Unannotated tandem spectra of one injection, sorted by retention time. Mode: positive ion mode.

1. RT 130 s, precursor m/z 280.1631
{"msms": [[216.1501, 1000], [262.1637, 385], [244.1504, 307], [198.1391, 253], [161.0876, 121], [143.0764, 109], [180.1242, 102], [217.1533, 97], [196.1233, 95], [130.1012, 93], [154.1066, 92], [234.1664, 92], [245.1521, 69], [97.0405, 61]]}

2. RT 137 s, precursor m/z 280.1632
{"msms": [[216.1505, 1000], [198.1366, 483], [244.1494, 306], [262.1635, 247], [114.1049, 127], [154.1040, 125], [245.1505, 98], [217.1538, 82], [234.1646, 71], [161.0871, 68], [130.1034, 65], [127.0543, 62], [180.1313, 51], [112.0508, 51]]}

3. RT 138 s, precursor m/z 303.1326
{"msms": [[152.0763, 1000], [153.0596, 158], [127.0998, 104], [128.0894, 78], [155.1016, 77], [245.1463, 68], [187.1330, 58], [189.0116, 58], [138.0723, 56], [293.0965, 56], [101.0877, 51], [135.0431, 50], [154.0683, 50], [234.1125, 49]]}

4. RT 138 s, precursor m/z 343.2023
{"msms": [[209.1200, 1000], [181.1198, 531], [286.1873, 359], [251.1447, 339], [215.1393, 325], [173.1106, 134], [115.0993, 127], [129.0815, 122], [223.1498, 115], [240.1770, 107], [268.1695, 102], [206.1178, 95], [269.1569, 84], [210.1229, 78]]}

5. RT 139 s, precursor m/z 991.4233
{"msms": [[325.1544, 1000], [163.0804, 573], [145.0672, 542], [326.1586, 177], [487.2237, 65], [271.1138, 58], [289.1336, 45], [488.2303, 41], [327.1613, 41], [97.0420, 36], [146.0683, 33], [127.0536, 28], [165.0906, 21], [223.1017, 21]]}

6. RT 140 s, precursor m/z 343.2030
{"msms": [[209.1192, 1000], [181.1190, 572], [286.1859, 421], [251.1456, 323], [215.1406, 294], [115.1010, 182], [112.1004, 166], [173.1136, 164], [268.1682, 144], [140.0988, 137], [129.0803, 129], [309.1572, 125], [201.1122, 116], [284.1635, 104]]}

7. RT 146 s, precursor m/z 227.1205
{"msms": [[141.0828, 1000], [211.0947, 336], [136.1157, 171], [184.9715, 153], [95.0723, 116], [169.0771, 111], [166.9685, 102], [135.1068, 87], [137.1359, 75], [176.9615, 71], [149.9441, 67], [105.0562, 64], [123.0780, 63], [142.0850, 59]]}

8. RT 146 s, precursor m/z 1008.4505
{"msms": [[325.1537, 1000], [163.0805, 329], [145.0680, 239], [487.2222, 190], [326.1530, 118], [289.1282, 57], [649.2949, 54], [130.1033, 42], [152.0712, 41], [327.1531, 36], [137.0689, 36], [649.3456, 35], [201.1198, 33], [461.2174, 33]]}

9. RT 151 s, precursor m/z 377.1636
{"msms": [[217.1105, 1000], [227.0967, 435], [133.0780, 375], [182.0718, 371], [102.0683, 349], [199.0969, 303], [245.1106, 274], [130.0668, 203], [181.0825, 192], [218.1149, 145], [171.0961, 137], [189.1093, 131], [154.0679, 130], [200.0787, 127]]}

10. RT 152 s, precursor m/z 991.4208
{"msms": [[325.1552, 1000], [163.0805, 526], [145.0679, 471], [326.1574, 112], [289.1286, 93], [487.2284, 67], [127.0553, 61], [164.0849, 33], [146.0715, 26], [97.0400, 25], [271.1165, 24], [327.1583, 22], [181.0919, 19], [290.1354, 15]]}

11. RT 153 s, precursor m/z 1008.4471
{"msms": [[325.1570, 1000], [163.0794, 441], [145.0688, 324], [487.2325, 144], [326.1566, 122], [289.1317, 69], [327.1586, 65], [649.3123, 56], [127.0527, 54], [146.0724, 46], [263.1261, 36], [488.2392, 34], [128.0515, 18], [451.2123, 17]]}

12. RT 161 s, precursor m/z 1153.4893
{"msms": [[325.1548, 1000], [163.0803, 301], [487.2273, 206], [326.1604, 125], [145.0668, 97], [146.0771, 71], [812.3873, 44], [649.3015, 44], [488.2375, 41], [127.0591, 37], [236.1090, 31], [253.1050, 31], [650.2951, 31], [289.1234, 27]]}

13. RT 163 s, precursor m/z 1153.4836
{"msms": [[325.1546, 1000], [163.0793, 194], [487.2301, 186], [326.1580, 135], [145.0679, 125], [488.2306, 56], [649.3135, 56], [289.1262, 50], [164.0874, 33], [235.1555, 29], [327.1599, 25], [650.3182, 25], [146.0753, 21], [128.0551, 21]]}

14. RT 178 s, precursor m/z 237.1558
{"msms": [[110.0858, 1000], [164.1420, 298], [166.0816, 180], [209.1675, 169], [134.0887, 98], [221.1379, 95], [167.0921, 83], [102.0122, 82], [164.1918, 82], [173.1620, 70], [157.1266, 68], [192.1507, 68], [179.0994, 66], [175.1391, 59]]}

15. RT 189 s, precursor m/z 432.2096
{"msms": [[189.1127, 1000], [173.0774, 218], [145.0796, 205], [328.1974, 91], [147.0922, 79], [127.1033, 73], [244.1146, 73], [155.1160, 70], [231.1304, 69], [166.1172, 66], [185.1162, 66], [213.1194, 66], [256.1631, 66], [190.1165, 60]]}

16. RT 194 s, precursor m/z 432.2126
{"msms": [[189.1107, 1000], [173.0790, 144], [145.0802, 113], [190.1135, 91], [141.1167, 63], [231.1313, 62], [185.1118, 40], [174.0798, 39], [203.1272, 36], [171.1007, 35], [260.1559, 34], [207.1377, 31], [209.0805, 30], [170.0642, 30]]}

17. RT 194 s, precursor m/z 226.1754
{"msms": [[209.1549, 1000], [125.0883, 423], [210.1572, 226], [181.1565, 153], [154.0933, 143], [126.0882, 100], [184.9783, 89], [155.1005, 68], [126.0515, 52], [212.9813, 52], [141.0848, 50], [137.0890, 47], [101.9482, 47], [134.1724, 45]]}

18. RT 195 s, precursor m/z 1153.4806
{"msms": [[325.1559, 1000], [163.0805, 282], [326.1641, 229], [487.2374, 217], [986.1324, 94], [145.0709, 93], [146.0710, 92], [650.3243, 85], [554.1406, 76], [649.2854, 69], [164.0735, 68], [145.0502, 67], [1045.0264, 62], [389.2925, 56]]}

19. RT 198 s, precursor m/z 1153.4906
{"msms": [[325.1576, 1000], [145.0667, 193], [326.1644, 181], [649.3123, 144], [163.0803, 130], [487.2287, 124], [617.3123, 55], [289.1316, 51], [264.1642, 50], [226.1822, 49], [218.0709, 46], [181.0924, 34], [102.0658, 32], [424.9664, 31]]}

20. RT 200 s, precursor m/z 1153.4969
{"msms": [[325.1561, 1000], [163.0796, 303], [145.0708, 207], [326.1595, 148], [487.2231, 148], [649.3199, 69], [226.1783, 53], [284.1291, 52], [488.2439, 49], [359.2003, 46], [740.2173, 44], [255.0943, 43], [327.1645, 41], [147.0941, 40]]}

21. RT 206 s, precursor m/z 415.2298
{"msms": [[244.1607, 1000], [116.0853, 733], [158.1088, 681], [115.1010, 629], [286.1808, 598], [241.1139, 512], [167.1084, 488], [175.1425, 482], [195.1046, 477], [112.1035, 410], [169.1216, 375], [171.0968, 349], [227.1379, 334], [226.1504, 300]]}

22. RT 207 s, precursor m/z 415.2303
{"msms": [[158.1131, 1000], [175.1406, 805], [167.1018, 722], [244.1638, 559], [241.1151, 532], [116.0824, 438], [213.1141, 420], [189.1145, 379], [130.1165, 348], [269.1676, 333], [227.1352, 306], [380.2041, 299], [195.1027, 291], [252.1149, 242]]}

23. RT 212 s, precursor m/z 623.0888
{"msms": [[540.0799, 1000], [478.0550, 404], [558.0938, 356], [394.0248, 242], [476.0590, 217], [456.0492, 191], [414.0318, 161], [416.0313, 141], [541.0815, 124], [331.9988, 124], [352.0067, 98], [289.9824, 76], [458.0449, 64], [333.9939, 54]]}

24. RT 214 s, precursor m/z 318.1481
{"msms": [[137.0652, 1000], [136.0919, 306], [119.0657, 157], [165.0762, 113], [123.0623, 84], [182.1028, 70], [138.0682, 49], [147.0621, 40], [95.0666, 36], [183.1077, 36], [124.0593, 35], [177.1263, 35], [190.0742, 33], [110.0489, 26]]}

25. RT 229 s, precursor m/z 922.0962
{"msms": [[226.1790, 1000], [306.1429, 931], [137.0683, 769], [361.9965, 753], [161.8501, 715], [320.1520, 708], [368.1881, 684], [633.1111, 631], [550.0866, 623], [527.1451, 592], [352.1374, 577], [716.9537, 569], [398.2065, 546], [155.0522, 538]]}

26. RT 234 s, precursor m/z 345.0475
{"msms": [[190.9780, 1000], [208.9927, 972], [136.9382, 711], [154.9522, 604], [277.0259, 471], [259.0176, 448], [172.9655, 344], [179.0471, 132], [192.9793, 127], [241.0003, 109], [195.0675, 99], [211.1329, 99], [148.1374, 74], [142.0802, 69]]}

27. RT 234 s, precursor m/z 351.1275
{"msms": [[221.0624, 1000], [197.0607, 625], [179.0484, 393], [203.0506, 333], [117.0019, 285], [101.0039, 230], [161.0318, 218], [195.0441, 217], [153.0286, 178], [194.0137, 175], [215.0707, 172], [223.0797, 167], [143.0199, 143], [205.0680, 139]]}

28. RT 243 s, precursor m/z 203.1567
{"msms": [[160.1067, 1000], [132.0745, 233], [150.0853, 109], [145.1006, 71], [133.0930, 67], [166.9839, 62], [120.0601, 56], [186.9611, 54], [167.9389, 52], [158.0971, 48], [161.1093, 45], [98.1042, 44], [166.9693, 44], [168.9568, 43]]}

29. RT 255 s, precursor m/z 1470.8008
{"msms": [[392.9698, 1000], [294.9798, 779], [490.9583, 680], [588.9483, 467], [196.9872, 370], [686.9399, 330], [784.9194, 226], [882.9094, 106], [98.9939, 79], [441.1236, 79], [539.0882, 71], [245.1062, 67], [1078.9116, 58], [472.2734, 55]]}

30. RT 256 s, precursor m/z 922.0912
{"msms": [[430.9200, 1000], [350.9471, 757], [332.9298, 312], [245.1126, 258], [127.1062, 203], [436.8846, 181], [399.0589, 163], [270.9733, 162], [351.1323, 147], [432.9225, 147], [271.1675, 140], [790.1064, 139], [154.9977, 137], [347.1435, 123]]}

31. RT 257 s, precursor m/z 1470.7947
{"msms": [[392.9677, 1000], [490.9594, 719], [294.9786, 681], [196.9871, 620], [588.9479, 606], [686.9373, 221], [784.9371, 179], [343.0989, 149], [882.9109, 124], [980.9025, 103], [492.9710, 69], [1078.8903, 64], [245.1025, 53], [539.0877, 53]]}

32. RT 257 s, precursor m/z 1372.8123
{"msms": [[392.9696, 1000], [490.9581, 862], [196.9878, 732], [294.9793, 587], [588.9504, 383], [784.9328, 170], [245.1107, 131], [686.9454, 125], [296.9826, 67], [535.9398, 60], [251.0564, 57], [590.9554, 51], [441.1009, 50], [445.8987, 44]]}

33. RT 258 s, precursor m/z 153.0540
{"msms": [[110.0490, 1000], [136.0324, 396], [128.0628, 62], [112.0566, 47], [137.0331, 43], [98.0450, 40], [108.0305, 31]]}

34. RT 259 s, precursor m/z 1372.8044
{"msms": [[392.9687, 1000], [490.9584, 766], [294.9808, 742], [196.9879, 542], [588.9545, 400], [686.9420, 235], [98.9974, 127], [882.9210, 114], [245.1088, 105], [784.9229, 105], [590.9410, 74], [441.0917, 68], [980.9327, 58], [394.9673, 53]]}

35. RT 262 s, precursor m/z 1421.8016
{"msms": [[196.9888, 1000], [392.9667, 781], [490.9574, 614], [294.9796, 582], [588.9526, 385], [686.9479, 258], [784.9310, 207], [349.0408, 142], [980.9028, 141], [98.9945, 132], [198.9933, 115], [343.1076, 106], [441.0959, 90], [882.9222, 89]]}

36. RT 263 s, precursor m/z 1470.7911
{"msms": [[392.9706, 1000], [294.9798, 857], [490.9616, 651], [196.9874, 642], [588.9525, 582], [686.9449, 222], [784.9257, 162], [980.9233, 89], [98.9981, 71], [882.9460, 70], [1078.9023, 40], [588.8818, 37], [392.8997, 35], [1176.8920, 31]]}

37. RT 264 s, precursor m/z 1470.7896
{"msms": [[392.9685, 1000], [294.9787, 980], [490.9593, 888], [196.9889, 830], [588.9503, 685], [686.9404, 351], [784.9294, 175], [980.9142, 69], [1078.8992, 69], [882.9224, 62], [98.9979, 61], [786.9359, 50], [198.9936, 39], [688.9646, 37]]}

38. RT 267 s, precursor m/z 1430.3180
{"msms": [[196.9875, 1000], [294.9808, 857], [392.9726, 572], [490.9586, 458], [784.9286, 206], [703.9621, 145], [588.9512, 141], [507.9989, 140], [409.9984, 139], [801.9613, 125], [394.9751, 112], [610.9172, 102], [605.9603, 89], [899.9359, 87]]}

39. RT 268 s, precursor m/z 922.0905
{"msms": [[430.9197, 1000], [350.9397, 342], [448.9361, 184], [332.9344, 147], [234.9471, 118], [109.0462, 102], [528.9182, 95], [402.0052, 81], [416.9076, 80], [790.0901, 79], [678.0879, 70], [776.7245, 63], [136.9611, 61], [532.8802, 59]]}

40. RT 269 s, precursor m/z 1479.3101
{"msms": [[196.9884, 1000], [294.9771, 427], [588.9545, 221], [392.9674, 176], [686.9413, 161], [490.9573, 132], [507.9936, 117], [605.9813, 114], [409.9922, 94], [801.9738, 91], [703.9557, 89], [980.9357, 88], [610.9319, 81], [882.9145, 75]]}

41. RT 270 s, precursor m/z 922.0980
{"msms": [[430.9190, 1000], [350.9453, 786], [332.9272, 487], [270.9718, 286], [448.9224, 286], [528.9121, 200], [142.9610, 179], [325.1486, 175], [791.0975, 162], [139.9658, 161], [431.9106, 148], [771.7101, 139], [196.9828, 119], [790.0969, 119]]}

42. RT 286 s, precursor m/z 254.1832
{"msms": [[195.1396, 1000], [167.1405, 580], [194.1550, 244], [125.0894, 160], [98.0741, 142], [196.1399, 103], [168.1433, 89], [166.1590, 79], [220.1345, 45], [128.0933, 22], [238.9661, 21], [176.9830, 20], [97.0750, 20], [237.1623, 19]]}

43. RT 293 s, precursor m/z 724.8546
{"msms": [[350.9451, 1000], [332.9320, 248], [430.9205, 196], [270.9648, 156], [352.9396, 90], [368.9570, 73], [416.9148, 55], [448.9324, 47], [288.9737, 42], [234.9354, 39], [252.9459, 31], [627.3881, 29], [273.0001, 28], [478.2975, 25]]}

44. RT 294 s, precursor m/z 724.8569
{"msms": [[350.9467, 1000], [332.9347, 390], [270.9684, 326], [430.9229, 274], [252.9532, 101], [234.9533, 68], [270.9419, 63], [288.9752, 60], [368.9567, 57], [234.9368, 57], [218.9759, 54], [416.8952, 45], [416.9273, 43], [352.9592, 37]]}

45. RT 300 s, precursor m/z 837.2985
{"msms": [[445.8859, 1000], [543.8760, 228], [163.0859, 130], [446.8838, 123], [325.1526, 116], [326.1644, 108], [261.0673, 99], [365.9135, 90], [545.3416, 72], [416.9319, 70], [443.8912, 66], [541.0480, 65], [432.9093, 62], [307.1482, 59]]}

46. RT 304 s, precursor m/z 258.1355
{"msms": [[177.1277, 1000], [149.1298, 325], [130.0673, 196], [238.9550, 114], [176.9848, 81], [150.1350, 60], [178.1323, 56], [202.9356, 55], [220.9516, 47], [107.0753, 45], [155.0982, 45], [203.9480, 42], [129.0809, 41], [178.9888, 39]]}

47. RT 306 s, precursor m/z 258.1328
{"msms": [[177.1278, 1000], [149.1279, 385], [176.9837, 185], [130.0697, 174], [150.1359, 94], [187.1480, 87], [209.0040, 85], [105.0613, 81], [158.9740, 79], [131.0652, 77], [194.1574, 77], [129.0832, 76], [217.0174, 75], [221.0870, 75]]}

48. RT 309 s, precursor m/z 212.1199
{"msms": [[125.0863, 1000], [137.1277, 417], [165.1247, 317], [166.1270, 166], [153.0829, 149], [195.1071, 119], [138.1350, 109], [154.1026, 103], [126.0915, 97], [151.0763, 71], [156.9793, 70], [122.0956, 56], [97.0533, 55], [194.9637, 52]]}

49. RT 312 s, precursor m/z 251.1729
{"msms": [[178.1576, 1000], [110.0860, 891], [120.0972, 349], [223.1889, 156], [98.0730, 112], [234.1557, 108], [206.1538, 100], [109.0869, 93], [188.0504, 87], [195.1348, 87], [178.0602, 80], [95.0724, 79], [186.0822, 70], [232.0578, 67]]}

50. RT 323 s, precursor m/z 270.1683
{"msms": [[149.1290, 1000], [223.1381, 712], [253.1535, 237], [190.9866, 225], [150.1334, 208], [224.1426, 165], [136.9443, 141], [172.9789, 140], [179.1420, 120], [177.1270, 112], [205.1307, 96], [154.9627, 72], [164.1288, 69], [101.0820, 59]]}

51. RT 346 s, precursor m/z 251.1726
{"msms": [[110.0863, 1000], [178.1602, 686], [166.0854, 159], [179.1652, 101], [223.1884, 99], [234.1575, 94], [111.0788, 88], [206.1669, 71], [233.1764, 57], [241.0786, 57], [119.0829, 47], [205.1737, 46], [128.0895, 46], [134.1154, 42]]}

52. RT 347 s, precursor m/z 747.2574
{"msms": [[225.0480, 1000], [127.0566, 390], [243.0647, 348], [405.1479, 137], [207.0318, 102], [325.1580, 102], [109.0482, 73], [226.0576, 73], [406.1468, 70], [163.0793, 66], [567.2070, 53], [318.2150, 48], [289.1396, 45], [155.0989, 43]]}

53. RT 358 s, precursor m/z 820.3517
{"msms": [[325.1613, 1000], [145.0676, 344], [163.0814, 320], [487.2523, 146], [649.2944, 135], [289.1394, 106], [487.2219, 100], [326.1652, 81], [127.0671, 75], [394.9066, 60], [622.0273, 57], [403.2066, 57], [216.0486, 56], [627.1581, 55]]}

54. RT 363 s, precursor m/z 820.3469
{"msms": [[325.1615, 1000], [163.0850, 594], [145.0687, 300], [487.2342, 213], [326.1590, 210], [649.3125, 138], [164.0811, 126], [347.2019, 103], [256.1631, 94], [289.1362, 90], [622.0993, 76], [528.9974, 74], [146.0706, 72], [487.0977, 70]]}

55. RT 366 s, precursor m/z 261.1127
{"msms": [[197.1217, 1000], [141.0854, 266], [219.1314, 141], [198.1266, 130], [190.9905, 119], [184.9855, 92], [148.0750, 86], [143.0864, 82], [133.0915, 72], [138.0907, 72], [229.1736, 68], [230.9901, 68], [240.1910, 67], [205.0073, 55]]}

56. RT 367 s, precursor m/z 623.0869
{"msms": [[540.0855, 1000], [478.0596, 388], [558.1001, 311], [394.0271, 259], [476.0653, 245], [456.0544, 195], [414.0376, 165], [416.0344, 134], [332.0014, 122], [541.0867, 114], [352.0096, 87], [289.9857, 84], [458.0504, 70], [291.9813, 52]]}

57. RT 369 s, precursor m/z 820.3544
{"msms": [[325.1609, 1000], [145.0699, 399], [487.2339, 250], [163.0803, 144], [622.1238, 130], [326.1597, 126], [649.3221, 94], [811.3990, 87], [289.1386, 79], [127.0549, 66], [812.3979, 64], [329.0376, 63], [378.9621, 62], [488.2389, 57]]}

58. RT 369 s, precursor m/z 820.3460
{"msms": [[325.1594, 1000], [163.0833, 375], [487.2324, 285], [326.1551, 220], [145.0684, 217], [289.1317, 128], [127.0564, 105], [622.1199, 91], [480.9234, 80], [302.1785, 79], [499.1232, 78], [386.9398, 76], [306.9914, 74], [145.0875, 73]]}

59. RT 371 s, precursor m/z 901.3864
{"msms": [[325.1611, 1000], [163.0811, 413], [145.0699, 234], [487.2360, 186], [164.0879, 158], [326.1685, 139], [366.9705, 127], [243.1342, 107], [843.3906, 107], [649.3151, 103], [826.8498, 101], [464.3033, 93], [364.1637, 92], [812.4104, 91]]}

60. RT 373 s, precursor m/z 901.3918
{"msms": [[325.1606, 1000], [163.0851, 460], [145.0708, 423], [487.2391, 274], [326.1633, 233], [488.2393, 185], [811.3851, 159], [649.3138, 138], [466.9247, 128], [805.0776, 98], [97.0413, 96], [228.1453, 83], [471.9545, 81], [463.9885, 78]]}

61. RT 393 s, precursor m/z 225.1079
{"msms": [[113.0159, 1000], [197.1184, 125], [142.0869, 119], [95.0031, 113], [113.0422, 103], [166.9692, 102], [141.0857, 100], [121.1251, 79], [212.9693, 76], [198.1241, 69], [132.0404, 65], [141.0571, 57], [148.9556, 57], [220.9811, 55]]}

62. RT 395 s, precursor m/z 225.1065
{"msms": [[113.0152, 1000], [184.9801, 104], [95.0031, 102], [153.0933, 70], [166.9641, 64], [213.9865, 63], [141.0860, 63], [132.1000, 57], [186.9599, 51]]}

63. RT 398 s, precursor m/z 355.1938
{"msms": [[155.1054, 1000], [201.1120, 417], [156.1057, 157], [225.1202, 118], [109.0657, 81], [130.1219, 80], [132.0857, 61], [205.1242, 53], [229.2578, 51], [152.1154, 50], [245.1849, 47], [204.0701, 46], [302.9375, 45], [321.2192, 44]]}

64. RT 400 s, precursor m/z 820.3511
{"msms": [[325.1601, 1000], [163.0821, 417], [145.0702, 243], [326.1563, 145], [811.3965, 125], [155.1067, 117], [487.2362, 111], [127.0563, 98], [649.3141, 76], [327.1616, 73], [488.2454, 58], [622.1284, 54], [325.1204, 52], [651.3252, 48]]}

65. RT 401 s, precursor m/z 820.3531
{"msms": [[325.1630, 1000], [487.2316, 392], [145.0715, 369], [163.0849, 293], [326.1573, 174], [649.3156, 136], [127.0556, 103], [155.1049, 77], [164.0867, 45], [535.6445, 43], [811.3810, 41], [622.1240, 40], [115.0608, 40], [489.2690, 40]]}

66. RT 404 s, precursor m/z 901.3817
{"msms": [[325.1596, 1000], [145.0710, 438], [163.0834, 405], [487.2383, 370], [649.3141, 245], [326.1649, 135], [127.0597, 130], [289.1352, 104], [488.2345, 84], [355.2116, 71], [201.1192, 57], [164.0865, 54], [489.2389, 46], [97.0415, 45]]}

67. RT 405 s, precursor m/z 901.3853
{"msms": [[325.1594, 1000], [163.0839, 442], [145.0704, 406], [487.2305, 352], [649.3091, 236], [326.1640, 195], [289.1372, 76], [155.1037, 66], [164.0826, 65], [650.3077, 62], [536.9733, 55], [691.9165, 51], [811.3844, 49], [515.2008, 48]]}

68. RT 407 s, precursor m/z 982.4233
{"msms": [[325.1603, 1000], [163.0860, 226], [145.0725, 213], [326.1661, 182], [487.2374, 163], [649.3189, 111], [811.3975, 82], [487.7452, 53], [812.3831, 47], [332.1986, 47], [164.0913, 46], [488.2369, 45], [612.8195, 44], [577.7863, 43]]}

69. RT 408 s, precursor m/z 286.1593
{"msms": [[163.1106, 1000], [222.1674, 399], [135.1110, 136], [205.1360, 111], [209.1010, 95], [164.1150, 90], [223.1751, 79], [162.1028, 41], [190.9861, 38], [140.0954, 33], [251.1340, 31], [135.0729, 29], [107.0737, 24], [175.1173, 22]]}

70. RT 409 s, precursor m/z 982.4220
{"msms": [[325.1613, 1000], [487.2384, 393], [163.0834, 323], [649.3100, 246], [326.1675, 192], [145.0695, 135], [127.0555, 98], [811.4062, 94], [488.2378, 84], [650.3224, 70], [489.2384, 69], [289.1270, 61], [812.3853, 55], [405.1484, 54]]}

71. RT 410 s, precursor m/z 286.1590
{"msms": [[163.1109, 1000], [222.1669, 625], [135.1120, 206], [164.1135, 172], [205.1392, 139], [209.1012, 81], [268.1697, 58], [223.1700, 33], [155.1030, 33], [175.1253, 29], [107.0809, 29], [206.1407, 27], [163.1722, 25], [223.0243, 24]]}

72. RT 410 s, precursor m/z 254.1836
{"msms": [[195.1416, 1000], [167.1417, 263], [196.1458, 125], [125.0893, 80], [194.1581, 79], [237.1679, 70], [197.1491, 69], [168.1441, 63], [153.0931, 63], [98.0714, 53], [126.0957, 37], [156.1071, 33], [212.1635, 29], [155.1013, 28]]}

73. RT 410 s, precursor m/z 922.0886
{"msms": [[325.1645, 1000], [145.0702, 757], [163.0822, 495], [643.2512, 410], [263.1022, 393], [487.2492, 328], [509.2083, 295], [839.8932, 282], [337.1334, 272], [524.4863, 272], [368.2164, 262], [596.7469, 262], [678.8210, 256], [436.2641, 243]]}

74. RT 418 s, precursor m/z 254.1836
{"msms": [[195.1417, 1000], [167.1427, 162], [196.1440, 138], [125.0884, 109], [194.1575, 81], [98.0743, 70], [168.1467, 24], [177.1267, 20], [166.1546, 19], [154.0961, 19], [122.1130, 15], [126.0956, 14], [195.0646, 10]]}

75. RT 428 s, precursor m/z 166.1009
{"msms": [[120.0973, 1000], [103.0695, 648], [121.1009, 208], [104.0729, 93], [139.1407, 55], [151.0511, 47], [120.1246, 43], [119.0865, 32], [166.1020, 30], [118.0822, 27], [131.0692, 27]]}

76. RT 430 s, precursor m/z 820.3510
{"msms": [[325.1606, 1000], [145.0732, 410], [163.0866, 380], [326.1643, 211], [487.2418, 155], [298.9235, 148], [166.1097, 133], [811.3949, 100], [649.3027, 68], [651.3254, 66], [111.9749, 64], [614.2945, 64], [327.1650, 62], [287.1750, 59]]}

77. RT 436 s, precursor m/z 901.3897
{"msms": [[325.1617, 1000], [145.0705, 390], [487.2373, 329], [163.0840, 300], [326.1648, 124], [488.2392, 106], [649.3206, 101], [811.4110, 81], [289.1367, 59], [127.0603, 51], [327.1703, 41], [650.3248, 37], [109.0467, 27], [215.0792, 26]]}

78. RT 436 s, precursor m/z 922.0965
{"msms": [[166.1137, 1000], [325.1652, 908], [347.1387, 743], [920.4150, 571], [587.2635, 566], [145.0722, 560], [120.1001, 537], [286.0975, 537], [344.6532, 509], [381.9212, 503], [266.8640, 480], [515.2293, 480], [671.3076, 463], [616.8149, 457]]}

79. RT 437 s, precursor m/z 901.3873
{"msms": [[325.1619, 1000], [145.0716, 310], [487.2406, 301], [163.0839, 284], [649.3171, 149], [811.3881, 107], [326.1591, 80], [289.1338, 73], [488.2322, 59], [127.0571, 53], [650.3274, 38], [489.2498, 35], [568.2771, 29], [327.1727, 27]]}

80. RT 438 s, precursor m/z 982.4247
{"msms": [[325.1621, 1000], [487.2411, 384], [163.0849, 324], [145.0721, 296], [649.3120, 148], [488.2426, 138], [326.1676, 127], [166.1096, 123], [811.3922, 117], [650.3160, 80], [343.1850, 50], [127.0561, 47], [812.3950, 42], [289.1348, 39]]}

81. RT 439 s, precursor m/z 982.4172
{"msms": [[325.1642, 1000], [487.2437, 472], [145.0716, 379], [163.0841, 209], [649.3213, 167], [166.1101, 127], [811.4027, 124], [326.1631, 82], [488.2431, 77], [327.1665, 76], [289.1375, 68], [568.7643, 58], [812.3848, 54], [650.3121, 48]]}

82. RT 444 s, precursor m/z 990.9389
{"msms": [[325.1602, 1000], [163.0850, 235], [487.2332, 214], [342.1868, 202], [347.1557, 195], [327.1661, 139], [145.0674, 128], [623.9810, 116], [488.2460, 109], [289.1299, 103], [146.0756, 97], [836.4028, 97], [509.2307, 95], [97.0395, 95]]}

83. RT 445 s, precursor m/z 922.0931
{"msms": [[145.0685, 1000], [920.3996, 842], [347.1530, 771], [509.2177, 514], [679.2798, 454], [325.1612, 430], [342.6629, 345], [668.2919, 338], [759.8234, 331], [706.4962, 320], [555.0217, 317], [545.2155, 310], [650.3069, 310], [311.1671, 292]]}

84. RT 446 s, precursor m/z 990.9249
{"msms": [[325.1588, 1000], [347.1473, 241], [163.0866, 173], [487.2316, 170], [649.3136, 163], [326.1637, 103], [504.2820, 101], [505.2871, 88], [650.3364, 87], [180.1148, 84], [489.2443, 80], [164.0840, 76], [488.2504, 71], [342.1920, 68]]}

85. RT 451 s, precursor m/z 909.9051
{"msms": [[325.1639, 1000], [163.0845, 360], [145.0724, 345], [487.2367, 345], [180.1103, 321], [342.1929, 276], [347.1500, 191], [405.1451, 190], [649.3218, 167], [650.3195, 141], [509.2194, 117], [488.2735, 111], [225.0532, 106], [343.1875, 102]]}

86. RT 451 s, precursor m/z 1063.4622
{"msms": [[325.1597, 1000], [487.2337, 468], [145.0717, 254], [649.3111, 243], [326.1650, 147], [163.0841, 119], [568.7792, 102], [811.4003, 83], [973.4554, 79], [730.8577, 78], [633.7061, 77], [406.1901, 72], [651.3448, 67], [1061.4398, 67]]}

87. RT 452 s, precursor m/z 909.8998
{"msms": [[325.1617, 1000], [487.2382, 281], [405.1440, 274], [145.0671, 225], [180.1159, 195], [347.1533, 166], [811.3852, 137], [342.1906, 135], [289.1341, 127], [649.3141, 126], [326.1665, 114], [671.2925, 110], [145.0477, 102], [585.2444, 101]]}

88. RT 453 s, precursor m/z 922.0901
{"msms": [[325.1623, 1000], [145.0741, 619], [163.0825, 516], [146.0753, 307], [920.4365, 294], [428.0967, 266], [147.0681, 264], [344.1424, 264], [613.1932, 256], [374.1494, 234], [515.7258, 234], [322.1923, 215], [507.2566, 215], [164.0895, 212]]}

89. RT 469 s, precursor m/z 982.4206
{"msms": [[325.1624, 1000], [487.2406, 309], [163.0852, 276], [145.0703, 270], [649.3188, 203], [326.1652, 188], [811.3961, 112], [488.2470, 73], [289.1431, 58], [164.0896, 56], [127.0573, 42], [181.1006, 35], [650.3357, 33], [568.2618, 32]]}

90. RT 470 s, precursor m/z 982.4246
{"msms": [[325.1634, 1000], [163.0850, 329], [487.2395, 312], [145.0723, 213], [326.1694, 147], [649.3165, 146], [811.4001, 74], [488.2657, 51], [650.3168, 49], [451.2124, 41], [812.3973, 38], [488.2358, 36], [568.2709, 30], [973.4654, 28]]}

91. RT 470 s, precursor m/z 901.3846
{"msms": [[325.1625, 1000], [487.2402, 304], [163.0830, 279], [145.0701, 255], [326.1713, 132], [811.3809, 125], [649.3126, 109], [289.1339, 93], [488.2531, 91], [127.0544, 46], [650.3107, 46], [812.4030, 45], [164.0835, 44], [181.1026, 43]]}

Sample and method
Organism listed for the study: Colostethus panamansis
Acquired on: maXis
Run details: extract: ethyl acetate; medium: R2A broth; setting: dorsal skin
Title: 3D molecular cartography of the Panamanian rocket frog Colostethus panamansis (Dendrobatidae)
